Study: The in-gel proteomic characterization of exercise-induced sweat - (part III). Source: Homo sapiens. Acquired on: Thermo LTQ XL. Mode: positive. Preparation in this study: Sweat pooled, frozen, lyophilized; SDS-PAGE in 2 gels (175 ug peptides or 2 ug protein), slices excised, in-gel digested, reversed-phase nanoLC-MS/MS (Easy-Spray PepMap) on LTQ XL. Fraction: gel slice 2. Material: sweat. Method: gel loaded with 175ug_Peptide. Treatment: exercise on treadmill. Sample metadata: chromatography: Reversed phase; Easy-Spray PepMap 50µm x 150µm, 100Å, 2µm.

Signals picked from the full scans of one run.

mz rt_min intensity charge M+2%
802.432 25.50 5.5e4 - -
571.357 25.50 5.1e4 - -
385.257 25.50 5.1e4 1 -
822.443 25.50 4.2e4 - -
852.403 25.50 4.2e4 1 -
828.403 25.50 4.2e4 - -
918.412 25.50 3.6e4 - -
874.386 25.50 3.4e4 - -
824.414 25.50 2.5e4 - -
888.452 25.50 2.5e4 - -
744.446 25.50 2.3e4 - -
1023.476 25.64 5.8e4 1 -
835.436 25.64 5.3e4 - -
724.118 25.64 2.4e4 1 24
1045.459 25.64 2.3e4 1 -
605.353 25.79 2.6e4 - -
856.526 25.79 2.4e4 - -
870.506 25.94 4.1e4 1 -
1381.651 26.40 8.8e5 1 26
1197.530 26.40 3.8e5 1 20
446.261 26.40 2.7e5 1 -
1068.487 26.40 2.6e5 1 15
939.443 26.40 2.5e5 1 -
575.304 26.40 1.6e5 1 -
1403.633 26.40 1.5e5 1 -
738.368 26.40 1.2e5 1 -
494.189 26.40 1.2e5 1 -
852.411 26.40 1.0e5 1 -
623.232 26.40 9.4e4 1 -
365.146 26.40 8.1e4 - -
1435.569 26.40 8.0e4 - -
1179.519 26.40 7.3e4 1 -
442.157 26.40 7.2e4 1 -
460.168 26.40 6.9e4 - -
691.329 26.40 6.6e4 2 -
407.157 26.40 6.1e4 - -
702.320 26.40 5.9e4 2 -
1405.609 26.40 5.6e4 1 38
1434.563 26.40 5.2e4 - -
605.221 26.40 4.9e4 1 -
443.214 26.40 4.8e4 - -
372.177 26.40 4.6e4 - -
1457.550 26.40 4.5e4 - -
466.194 26.40 4.4e4 - -
557.294 26.40 4.1e4 - -
595.237 26.40 4.0e4 1 -
718.289 26.40 3.7e4 2 -
477.162 26.40 3.5e4 - -
703.308 26.40 3.4e4 - -
752.274 26.40 3.3e4 - -
1050.476 26.40 3.3e4 - -
1420.602 26.40 3.2e4 - -
431.157 26.40 3.1e4 - -
448.183 26.40 2.9e4 - -
397.136 26.40 2.8e4 - -
578.210 26.40 2.5e4 - -
379.126 26.40 2.4e4 - -
736.316 26.40 2.4e4 - -
1456.546 26.40 2.3e4 - -
449.167 26.40 2.3e4 - -
710.302 26.55 3.9e4 2 -
713.309 26.55 2.8e4 2 -
445.314 27.01 4.5e4 1 -
427.303 27.01 3.4e4 1 -
588.098 27.16 2.4e4 - -
973.533 27.31 1.6e5 1 -
682.339 27.46 1.0e5 1 -
717.890 27.91 2.1e5 1 -
489.304 27.91 1.9e5 1 -
376.220 27.91 1.4e5 1 -
1215.635 27.91 1.4e5 1 -
371.168 27.91 1.2e5 - -
1475.789 27.91 9.9e4 1 39
830.475 27.91 9.5e4 1 -
354.142 27.91 9.5e4 1 -
390.203 27.91 9.3e4 1 -
1037.528 27.91 9.2e4 1 -
359.193 27.91 9.1e4 - -
1086.593 27.91 8.1e4 1 -
958.533 27.91 7.9e4 1 -
738.398 27.91 7.1e4 - -
588.372 27.91 6.5e4 1 -
1069.566 27.91 5.0e4 1 -
716.432 27.91 4.6e4 - -
499.226 27.91 4.1e4 - -
358.209 27.91 4.0e4 - -
518.261 27.91 3.9e4 1 -
941.507 27.91 3.8e4 - -
876.422 27.91 3.7e4 1 -
626.363 27.91 3.4e4 - -
628.269 27.91 3.4e4 - -
1497.770 27.91 3.2e4 1 -
386.168 27.91 3.2e4 - -
1198.608 27.91 3.2e4 1 -
465.173 27.91 3.1e4 - -
500.210 27.91 3.1e4 - -
646.320 27.91 3.0e4 - -
470.236 27.91 3.0e4 - -
567.289 27.91 2.9e4 - -
368.157 27.91 2.7e4 - -
453.210 27.91 2.6e4 - -
965.486 27.91 2.6e4 1 -
1328.720 27.91 2.5e4 - -
749.890 27.91 2.4e4 - -
757.371 27.91 2.4e4 2 -
888.423 27.91 2.4e4 - -
605.352 27.91 2.3e4 1 -
1179.603 28.06 4.0e5 1 16
645.369 28.06 9.6e4 - -
517.310 28.06 8.7e4 - -
887.496 28.06 8.4e4 - -
404.226 28.06 6.9e4 - -
595.038 28.06 6.1e4 - -
1016.539 28.06 4.2e4 - -
371.193 28.06 4.2e4 1 -
1201.586 28.06 2.9e4 - -
827.431 28.21 7.2e4 1 -
927.496 28.52 7.6e4 1 -
1193.619 28.67 5.7e4 1 24
659.385 28.67 3.5e4 1 -
531.325 28.67 3.1e4 - -
901.512 28.67 2.7e4 1 -
432.257 28.67 2.6e4 - -
1201.620 28.98 3.3e4 1 -
862.428 29.42 1.6e5 1 -
933.466 29.42 1.6e5 1 9
1062.509 29.42 1.5e5 - -
662.311 29.42 1.0e5 1 -
1391.687 29.42 9.2e4 1 -
1175.594 29.42 7.7e4 1 21
1262.626 29.42 7.4e4 1 -
706.836 29.42 3.5e4 2 -
695.845 29.42 2.5e4 - -
776.400 29.42 2.4e4 - -
441.199 29.42 2.3e4 - -
1031.601 30.52 6.2e5 - -
441.199 30.52 3.0e4 - -
409.036 30.52 2.8e4 - -
1161.633 30.67 6.1e4 - -
657.236 30.98 1.7e5 1 -
1335.607 30.98 9.0e4 2 -
704.092 30.98 4.2e4 1 21
1109.818 30.98 3.1e4 - -
1092.527 30.98 2.9e4 1 -
528.193 30.98 2.3e4 - -
366.140 31.14 1.8e5 1 -
1656.860 31.14 1.0e5 1 36
427.303 31.14 8.6e4 1 -
1255.081 31.14 8.4e4 - -
1255.583 31.14 4.5e4 - -
1173.553 31.14 2.4e4 2 -
670.851 31.30 2.2e5 2 -
826.455 31.30 4.3e4 1 -
897.492 31.30 3.9e4 1 -
598.343 31.30 3.8e4 - -
1026.535 31.30 3.4e4 1 -
711.428 31.30 3.1e4 - -
914.519 31.30 2.5e4 1 -
1109.492 31.45 6.2e5 1 17
1131.475 31.45 1.2e5 1 -
537.268 31.45 6.5e4 1 -
390.199 31.45 6.3e4 - -
1133.452 31.45 4.0e4 1 20
1163.412 31.45 3.6e4 - -
1147.440 31.45 3.4e4 1 -
373.173 31.45 3.0e4 - -
723.348 31.45 2.5e4 - -
1185.392 31.45 2.4e4 1 -
1155.432 31.45 2.4e4 - -
1186.650 31.45 2.3e4 - -
1006.523 32.07 6.8e4 1 16
545.016 32.81 8.5e4 1 16
1132.504 33.29 6.7e5 1 14
854.391 33.29 4.6e5 2 -
1045.472 33.29 4.2e5 1 13
1450.638 33.29 3.9e5 1 30
958.440 33.29 3.4e5 1 11
865.382 33.29 1.8e5 2 -
1393.617 33.29 1.7e5 1 27
697.327 33.29 1.7e5 1 -
1336.595 33.29 1.5e5 1 26
1279.573 33.29 1.5e5 1 24
901.418 33.29 1.3e5 1 -
610.295 33.29 1.2e5 - -
548.283 33.29 8.9e4 1 -
844.397 33.29 7.9e4 1 -
1707.776 33.29 6.9e4 1 -
429.210 33.29 6.6e4 - -
576.278 33.29 5.8e4 - -
663.311 33.29 4.6e4 - -
876.874 33.29 3.4e4 - -
553.273 33.29 3.3e4 - -
411.199 33.29 3.3e4 - -
372.189 33.29 3.3e4 - -
404.229 33.29 3.2e4 - -
406.173 33.29 3.1e4 - -
401.215 33.29 3.0e4 - -
873.866 33.29 2.9e4 - -
409.220 33.29 2.7e4 - -
1820.336 33.29 2.6e4 - -
